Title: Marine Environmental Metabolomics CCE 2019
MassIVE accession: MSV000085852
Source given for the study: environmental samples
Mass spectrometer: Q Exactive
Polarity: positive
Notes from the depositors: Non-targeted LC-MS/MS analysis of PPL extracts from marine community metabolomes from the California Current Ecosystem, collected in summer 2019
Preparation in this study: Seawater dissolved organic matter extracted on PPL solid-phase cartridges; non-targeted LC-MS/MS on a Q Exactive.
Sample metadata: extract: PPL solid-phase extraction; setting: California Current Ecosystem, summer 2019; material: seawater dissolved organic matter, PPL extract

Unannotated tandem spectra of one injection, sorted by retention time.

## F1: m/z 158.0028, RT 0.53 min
mz         height
78.9976    24
97.0080    58
106.9922   95
125.0026   100
158.0027   3

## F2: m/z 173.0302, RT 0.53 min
mz         height
90.9037    3
97.0081    3
99.0037    15
100.1125   4
104.0089   4
122.0194   82
131.9299   4
132.0037   42
149.9405   8
150.0142   100

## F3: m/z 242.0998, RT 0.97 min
mz         height
87.0444    2
98.0600    2
104.9421   1
108.0813   1
112.0751   1
140.0700   2
155.0338   1
165.0913   2
168.0642   1
192.0634   3
196.0945   1
209.8907   1
210.0735   3
224.0907   2
235.1016   1
242.0990   100

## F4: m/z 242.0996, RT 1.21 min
mz         height
83.0330    2
110.0596   3
137.1336   2
151.0500   2
182.1164   2
196.1314   2
197.1298   2
201.0725   3
207.1004   2
210.0744   2
224.0917   3
224.1280   3
242.0986   100

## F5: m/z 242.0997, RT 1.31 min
mz         height
83.0495    2
110.0606   2
111.0438   2
111.9910   2
112.0758   2
124.0767   2
138.0538   3
140.0703   2
150.9547   2
153.1022   2
182.0809   4
183.0764   4
196.1328   3
200.1275   2
224.0902   4
242.0992   100

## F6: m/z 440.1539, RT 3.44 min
mz         height
255.1021   18
269.1186   21
313.1080   24
313.1377   24
315.1232   18
331.1183   20
341.1026   28
341.1390   20
345.0957   22
359.1130   50
359.1518   25
363.1124   19
377.1210   38
387.1019   46
387.1516   38
390.1194   18
405.1123   100
405.1606   45
422.1429   41
423.1244   82
423.1786   23
440.1529   34

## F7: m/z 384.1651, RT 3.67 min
mz         height
215.1070   20
229.1219   17
243.1019   22
257.1175   22
275.1275   17
285.1125   29
289.1079   23
303.0871   18
303.1231   58
306.0983   18
320.1142   17
321.0972   22
321.1345   47
331.1180   54
349.0910   26
349.1293   100
352.0998   18
366.1193   33
366.1557   28
367.1029   20
367.1413   96
384.1611   55

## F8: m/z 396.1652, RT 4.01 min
mz         height
227.1069   19
241.1223   17
255.1018   17
273.1131   17
287.1284   17
304.1218   17
315.1233   40
318.1355   24
319.1217   17
332.1514   18
333.1354   40
343.1185   31
343.1555   17
346.1295   20
347.1181   20
360.1474   21
361.1296   68
361.1667   23
364.1409   33
378.1182   19
378.1567   43
379.1397   100

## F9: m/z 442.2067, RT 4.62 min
mz         height
255.1017   27
273.1122   28
301.1073   40
315.1227   32
329.1016   35
329.1388   29
333.1339   31
343.1170   27
343.1543   31
347.1126   49
347.1500   26
361.1276   64
361.1655   33
365.1237   29
375.1040   37
379.1371   54
389.1218   48
389.1603   48
393.1148   39
407.1335   100
407.1729   40
425.1397   67

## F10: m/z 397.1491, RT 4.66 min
mz         height
213.0914   43
215.1070   46
227.1069   52
229.1223   42
231.1007   49
245.1166   45
255.1016   43
257.1169   48
259.0949   47
273.1128   63
301.1075   52
315.1229   54
319.1206   65
333.1364   45
337.1348   43
347.1175   48
361.1285   60
362.1249   47
365.1317   100
379.1382   71
380.1325   67
397.1546   80

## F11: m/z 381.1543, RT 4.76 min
mz         height
157.1012   39
173.0963   36
187.1118   38
201.0911   35
211.1120   37
215.1065   47
229.1220   54
243.1012   47
257.1165   54
271.1337   34
275.1282   33
285.1129   42
299.1283   42
303.1250   56
317.1395   72
321.1407   55
331.1233   40
335.1509   40
345.1341   47
349.1383   100
363.1463   89
364.1393   57

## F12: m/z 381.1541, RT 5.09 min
mz         height
157.1013   42
173.0959   46
187.1117   45
197.0962   43
201.0912   44
215.1066   52
229.1222   63
243.1011   72
257.1172   75
271.1335   54
275.1293   52
285.1125   63
299.1284   52
303.1238   74
317.1395   68
321.1389   54
331.1203   51
335.1506   47
345.1340   48
349.1381   100
363.1477   93
364.1385   55

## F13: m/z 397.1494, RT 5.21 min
mz         height
173.0959   57
189.0907   59
201.0911   63
203.1066   62
213.0912   79
215.1070   58
227.1070   62
231.1013   81
245.1170   74
259.0959   73
273.1130   82
287.1285   60
301.1077   84
301.1440   62
319.1190   100
333.1347   84
347.1145   59
362.1695   67
365.1274   96
379.1353   74
380.1307   66
397.1475   90

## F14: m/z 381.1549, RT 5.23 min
mz         height
145.1013   45
173.0962   51
201.0914   47
213.1273   43
215.1067   70
229.1219   62
243.1015   68
257.1172   75
271.1333   46
275.1287   47
285.1127   63
289.1105   50
299.1283   47
303.1245   80
317.1391   77
321.1392   60
331.1201   44
335.1503   44
345.1339   61
349.1372   100
363.1471   100
364.1380   45

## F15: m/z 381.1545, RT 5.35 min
mz         height
171.1167   50
173.0964   45
187.1117   45
201.0909   41
211.1122   40
215.1065   67
229.1219   65
243.1012   57
257.1169   71
271.1333   47
275.1284   44
285.1123   48
303.1237   83
317.1397   62
321.1382   50
331.1186   49
335.1501   46
345.1333   59
349.1362   74
363.1451   83
364.1389   42
381.1593   100

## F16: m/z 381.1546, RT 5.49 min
mz         height
157.1012   60
171.1169   57
173.0962   56
189.0909   54
199.1115   56
201.0909   64
215.1068   76
229.0864   55
229.1220   78
243.1014   70
257.1174   77
271.1334   62
275.1288   61
285.1128   84
299.1285   54
303.1238   100
317.1397   81
331.1194   59
335.1499   67
345.1336   64
349.1352   92
363.1457   86

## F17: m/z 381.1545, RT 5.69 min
mz         height
171.1167   46
173.0961   52
187.1119   52
201.0911   45
215.1065   73
229.0860   44
229.1220   62
243.1010   70
257.1171   77
271.0970   46
271.1330   44
275.1280   59
285.1123   60
299.1281   53
303.1234   86
317.1390   59
321.1354   53
331.1185   55
335.1495   46
349.1331   64
363.1458   81
381.1595   100

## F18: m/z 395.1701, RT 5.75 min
mz         height
157.1009   51
173.0961   51
201.0910   50
211.1120   57
215.1064   69
229.0862   53
229.1223   84
239.1074   54
243.1009   53
243.1382   52
257.1167   82
271.1331   85
299.1281   81
313.1434   59
317.1389   92
331.1545   65
335.1507   51
345.1351   62
359.1493   61
363.1520   88
377.1613   100
378.1577   68

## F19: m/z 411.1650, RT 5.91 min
mz         height
173.0960   52
185.0957   52
199.1118   57
201.0913   58
213.0914   80
227.1070   83
231.1016   58
241.1228   60
245.1173   62
255.1019   87
259.0971   58
273.1125   88
287.1282   85
301.1077   80
315.1230   94
319.1194   58
333.1342   100
361.1295   76
376.1420   67
379.1422   78
394.1495   72
411.1712   65

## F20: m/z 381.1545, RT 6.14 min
mz         height
157.1012   58
171.1167   58
173.0962   67
187.1119   55
199.1116   53
201.0910   73
215.1066   97
229.0866   57
229.1221   73
243.1013   81
243.1381   56
257.1173   84
275.1281   71
285.1127   76
303.1231   100
317.1389   69
321.1353   66
331.1183   61
349.1321   73
363.1437   72
363.1818   55
381.1510   77

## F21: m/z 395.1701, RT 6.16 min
mz         height
157.1012   50
171.1168   59
201.0907   55
211.1122   54
215.1068   67
229.1224   74
239.1068   52
243.1013   60
243.1381   52
257.1172   78
271.1334   84
275.1284   55
285.1127   57
289.1439   52
297.1842   70
299.1283   82
317.1393   99
331.1538   63
345.1347   62
363.1512   82
377.1596   76
395.1746   100

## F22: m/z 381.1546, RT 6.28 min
mz         height
173.0962   62
187.1117   57
197.0964   52
201.0911   67
215.1067   92
229.0863   55
229.1222   76
243.1014   90
243.1382   53
257.1174   74
261.1125   64
275.1279   71
285.1121   71
303.1230   100
303.1592   57
317.1387   59
321.1342   61
331.1175   64
345.1698   53
349.1304   68
363.1403   62
381.1507   91

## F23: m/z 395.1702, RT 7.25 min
mz         height
171.1170   42
173.0961   49
211.1121   46
213.1269   43
215.1067   78
229.1220   77
239.1073   47
243.1015   67
243.1380   52
257.1170   89
271.1331   63
275.1279   53
285.1121   74
289.1436   52
299.1279   53
303.1228   72
317.1385   100
335.1493   51
345.1333   65
363.1448   57
377.1569   48
395.1688   63

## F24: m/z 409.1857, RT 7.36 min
mz         height
201.0911   49
211.1118   59
215.1070   56
225.1279   47
229.1227   64
239.1074   47
243.1017   55
243.1380   63
253.1224   57
257.1169   61
271.1329   79
285.1485   56
299.1282   83
303.1231   49
303.1588   44
313.1437   60
317.1388   61
331.1543   100
348.2260   79
359.1491   63
377.1631   60
391.1754   48

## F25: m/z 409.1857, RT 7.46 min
mz         height
211.1120   63
215.1070   57
225.1274   64
229.0866   63
229.1223   69
239.1072   53
243.1015   62
243.1378   62
253.1227   66
257.1169   82
271.1332   94
285.1124   52
285.1486   63
289.1443   51
299.1283   87
313.1438   92
317.1387   62
331.1543   100
359.1499   77
377.1609   88
391.1755   57
409.1905   56

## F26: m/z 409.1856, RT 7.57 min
mz         height
157.1012   50
197.0965   47
211.1122   55
225.1274   66
229.1225   79
239.1068   58
243.1021   60
243.1378   75
253.1225   67
257.1172   73
271.0969   49
271.1331   100
285.1128   52
285.1491   57
289.1442   47
299.1281   85
313.1434   73
317.1386   69
331.1542   88
349.1653   48
359.1494   62
377.1606   73

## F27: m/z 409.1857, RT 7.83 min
mz         height
157.1009   54
201.0910   50
211.1122   62
215.1069   60
225.1270   62
229.0870   52
229.1222   77
243.1016   61
243.1379   67
253.1226   67
257.1176   70
271.1331   97
285.1488   58
289.1441   60
299.1282   97
313.1440   60
317.1384   80
331.1544   100
349.1655   55
359.1489   71
377.1609   74
391.1740   51

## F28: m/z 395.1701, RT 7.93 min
mz         height
157.1012   46
171.1170   48
201.0911   50
211.1120   44
215.1070   73
229.1221   85
239.1069   49
243.1017   77
243.1380   54
257.1174   100
257.1539   45
271.1330   57
275.1280   59
285.1125   86
285.1488   43
289.1436   47
303.1230   87
317.1383   73
335.1494   62
345.1332   52
363.1440   67
395.1688   54

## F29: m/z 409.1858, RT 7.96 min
mz         height
173.0962   47
201.0912   46
211.1122   59
215.1068   55
225.1277   52
229.1220   63
239.1069   59
243.1021   59
243.1383   64
253.1229   63
257.1171   68
271.1329   100
285.1120   47
285.1484   51
289.1436   52
299.1278   99
313.1432   63
317.1384   73
331.1537   93
349.1650   56
359.1488   60
377.1608   73

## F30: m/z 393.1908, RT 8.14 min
mz         height
157.1012   52
171.1168   53
185.0962   58
213.0918   53
213.1277   63
227.1074   63
241.1222   81
255.1018   56
255.1376   81
269.1179   52
273.1126   73
273.1488   54
283.1334   85
287.1282   50
297.1490   58
301.1074   66
301.1440   72
315.1595   100
333.1338   50
333.1700   65
343.1546   64
361.1666   78

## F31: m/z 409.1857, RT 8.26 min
mz         height
95.0496    72
173.0963   48
183.1171   43
211.1125   60
215.1072   62
225.1276   46
229.1221   73
239.1077   54
243.1017   51
243.1381   60
253.1234   52
257.1176   74
271.1332   86
285.1489   49
289.1439   54
299.1284   100
313.1436   49
317.1388   75
331.1544   81
349.1656   46
359.1494   48
377.1583   70

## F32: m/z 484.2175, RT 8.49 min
mz         height
227.1070   41
269.1171   49
283.1330   42
287.1276   46
297.1121   60
301.1436   41
311.1274   40
315.1227   62
329.1384   68
329.1752   45
343.1170   51
343.1542   43
347.1492   45
357.1327   74
357.1706   53
375.1436   99
389.1553   65
403.1325   55
407.1682   60
417.1444   63
417.1934   47
435.1586   100

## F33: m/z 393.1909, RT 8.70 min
mz         height
171.1168   52
213.0920   46
213.1275   66
227.1072   64
227.1429   50
241.1226   73
245.1168   46
255.1013   50
255.1381   89
269.1531   46
273.1477   63
283.1331   80
287.1651   52
297.1491   53
301.1075   51
301.1440   73
315.1597   100
319.1548   51
333.1704   56
343.1542   66
361.1656   67
393.1955   65

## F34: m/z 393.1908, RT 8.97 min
mz         height
157.1013   48
171.1171   50
199.1117   55
213.0919   49
213.1275   68
227.1070   61
241.1222   86
255.1025   52
255.1378   88
269.1172   50
269.1536   55
273.1490   78
283.1331   79
287.1283   52
301.1072   48
301.1437   91
315.1594   100
329.1390   51
333.1701   72
343.1541   78
361.1653   89
393.1945   92

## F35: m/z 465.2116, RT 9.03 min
mz         height
109.0654   48
119.0860   44
157.1015   53
173.0957   51
211.1122   44
225.1276   50
239.1073   47
241.1230   50
253.1229   75
267.1385   64
269.1179   44
271.1338   58
281.1176   50
285.1492   64
295.1336   72
309.1490   49
313.1441   69
327.1600   60
355.1544   100
373.1675   92
401.1610   45
433.1853   45

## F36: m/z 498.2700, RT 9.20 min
mz         height
241.1235   44
269.1174   55
283.1329   56
297.1125   48
297.1490   46
301.1437   53
311.1279   82
325.1431   53
329.1385   60
339.1556   46
343.1535   69
353.1754   61
357.1327   54
371.1485   73
371.1866   57
385.2040   45
389.1577   89
403.1717   50
413.2010   59
417.1503   82
431.2072   64
449.1754   100

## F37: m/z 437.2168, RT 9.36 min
mz         height
109.0654   24
119.0856   23
157.1013   26
215.1069   24
225.1274   23
229.1222   25
239.1433   29
243.1383   26
253.1225   27
257.1167   25
267.1381   26
285.1489   39
299.1281   30
299.1642   30
313.1433   30
327.1594   40
345.1325   26
345.1701   30
359.1848   32
361.1991   23
405.1938   56
437.2231   100

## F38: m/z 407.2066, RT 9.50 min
mz         height
171.1168   51
209.1325   48
213.1269   48
227.1071   69
227.1427   55
241.1225   62
255.1024   49
255.1379   87
269.1178   57
269.1538   73
283.1330   66
287.1331   51
287.1644   50
297.1485   80
315.1233   60
315.1593   100
329.1751   79
343.1545   48
347.1861   61
357.1704   58
375.1828   85
407.2127   74

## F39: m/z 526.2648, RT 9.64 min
mz         height
107.0861   36
121.1014   35
157.1015   42
173.0962   35
279.1372   35
283.1326   39
297.1481   45
307.1321   43
325.1438   51
335.1266   37
339.1587   52
357.1696   41
367.1541   48
385.1641   62
399.1801   55
417.1928   71
427.1698   44
431.2064   49
445.1846   71
449.2218   36
459.1938   62
477.2166   100

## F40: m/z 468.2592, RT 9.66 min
mz         height
184.0736   58
281.1538   62
285.1490   52
299.1280   44
299.1644   56
309.1485   50
313.1432   46
313.1799   59
327.1591   57
341.1379   46
341.1752   92
345.1701   51
359.1482   75
359.1856   89
369.1700   65
373.2032   78
387.1830   69
391.1693   46
401.1999   76
419.1680   90
419.2076   100
433.2287   48

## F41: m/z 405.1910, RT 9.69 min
mz         height
171.1170   28
183.1168   28
197.1332   26
211.1122   31
225.1279   39
239.1072   30
239.1438   27
243.1376   31
253.1220   49
267.1384   39
271.1336   35
281.1176   27
285.1490   45
295.1333   40
313.1435   65
313.1802   29
327.1593   40
331.1539   30
345.1700   44
373.1611   36
373.2062   32
405.1874   100

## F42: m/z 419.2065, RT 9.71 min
mz         height
211.1126   30
225.1274   49
239.1071   30
239.1438   32
243.1378   33
253.1235   30
267.1379   47
271.1328   31
281.1539   59
285.1485   30
295.1329   34
299.1284   35
299.1640   42
309.1477   41
327.1216   30
327.1592   64
341.1748   46
355.1532   39
359.1859   43
387.1797   54
402.2217   68
419.2106   100

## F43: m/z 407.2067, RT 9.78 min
mz         height
171.1170   46
209.1331   57
213.1275   51
227.1072   52
227.1430   56
237.1283   59
241.1232   67
255.1376   89
259.1330   49
269.1538   91
273.1490   53
283.1333   74
287.1647   72
297.1487   86
301.1438   49
315.1591   100
329.1751   77
343.1541   65
347.1856   63
357.1691   60
375.1809   84
407.2122   80

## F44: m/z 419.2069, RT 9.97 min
mz         height
107.0859   30
133.1013   32
159.1169   31
171.1174   31
183.1169   32
197.1333   33
225.1278   35
229.1226   32
239.1433   39
253.1225   32
267.1382   52
281.1543   44
285.1494   31
299.1648   50
309.1489   48
313.1432   38
327.1597   70
341.1747   38
355.1533   33
359.1857   41
387.1775   54
419.2046   100

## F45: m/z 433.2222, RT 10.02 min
mz         height
93.0704    54
95.0861    52
107.0860   58
119.0857   52
133.1015   57
157.1011   54
171.1173   60
199.1125   62
209.1329   54
211.1123   54
225.1279   62
267.1381   53
281.1176   52
281.1535   95
295.1695   75
309.1488   59
323.1640   71
341.1748   87
355.1908   71
373.2017   77
383.1842   55
401.1975   100

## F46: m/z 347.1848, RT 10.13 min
mz         height
145.1010   9
157.1012   9
171.1168   12
185.1326   12
195.1172   9
199.1119   9
199.1484   9
209.1330   13
213.1276   13
227.1073   12
227.1430   21
237.1280   9
255.1383   26
269.1542   15
273.1496   9
283.1337   10
287.1281   12
287.1645   22
315.1596   21
315.1967   10
329.2123   9
347.1838   100

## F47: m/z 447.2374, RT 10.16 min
mz         height
93.0702    59
95.0859    63
105.0704   60
107.0859   79
119.0858   100
121.1017   76
133.1014   60
145.1013   71
157.1008   78
159.1168   59
187.1113   60
197.1332   60
267.1385   67
281.1539   83
295.1694   60
309.1848   62
323.1649   63
337.1798   87
355.1902   94
369.2062   77
383.1863   64
415.2173   74

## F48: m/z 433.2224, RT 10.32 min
mz         height
87.0446    24
93.0704    23
95.0860    28
107.0861   27
117.0914   35
119.0859   32
121.1015   25
133.1010   26
157.1015   26
159.1170   23
171.1167   31
183.1174   23
239.1431   24
267.1383   26
281.1536   39
295.1693   36
309.1478   23
323.1642   30
341.1748   35
373.2002   30
401.1960   27
433.2205   100

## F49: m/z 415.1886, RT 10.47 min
mz         height
93.0706    58
95.0864    53
105.0709   45
107.0859   100
119.0858   81
121.1016   67
129.0467   82
133.1015   62
157.1021   50
159.0815   48
187.1129   45
223.1493   44
231.1026   49
239.1442   48
263.1444   50
273.1133   53
281.1541   50
295.1707   68
323.1628   83
355.1931   46
383.1792   56
383.2271   80

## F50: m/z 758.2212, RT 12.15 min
mz         height
91.0580    35
149.0450   25
167.0555   32
221.0842   10
225.0430   18
227.0228   5
239.0951   24
281.0512   16
283.0305   7
285.0097   11
299.0618   100
324.9870   3
341.0171   5
342.9958   4
344.9766   16
355.0704   13
359.0285   35
415.0369   13
429.0893   11
503.1072   5

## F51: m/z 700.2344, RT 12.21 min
mz         height
91.0579    81
149.0448   11
167.0555   17
223.0639   25
225.0430   31
227.0224   7
239.0948   6
266.9996   5
268.9784   21
281.0509   11
283.0309   6
285.0098   69
297.0819   7
299.0619   90
303.0201   13
342.9979   6
355.0700   100
359.0286   52
371.1013   24
373.0801   12
429.0885   16
445.1204   5

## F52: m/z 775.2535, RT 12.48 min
mz         height
91.0579    100
149.0448   17
167.0555   22
223.0638   19
225.0430   29
268.9785   20
281.0512   10
285.0096   66
286.0098   38
299.0618   68
300.0624   39
303.0200   11
355.0701   88
356.0707   76
359.0285   48
360.0290   38
371.1008   20
372.1021   19
373.0806   11
374.0808   9
429.0886   15
430.0901   16

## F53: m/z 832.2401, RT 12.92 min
mz         height
91.0580    53
149.0450   19
167.0555   26
221.0844   20
225.0429   24
227.0228   6
239.0949   50
268.9797   8
281.0513   11
283.0315   5
285.0098   32
299.0277   5
299.0617   85
303.0204   6
344.9769   14
355.0701   100
359.0285   29
373.0811   9
415.0356   13
418.9947   8
429.0875   6
503.1034   3

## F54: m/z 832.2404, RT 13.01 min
mz         height
91.0579    53
149.0450   21
167.0556   34
221.0842   19
225.0431   24
227.0220   6
239.0950   53
268.9782   10
281.0513   12
283.0301   7
285.0098   35
299.0619   86
303.0205   7
342.9982   4
344.9764   16
355.0700   100
359.0287   25
373.0810   15
415.0365   12
418.9956   8
429.0876   7
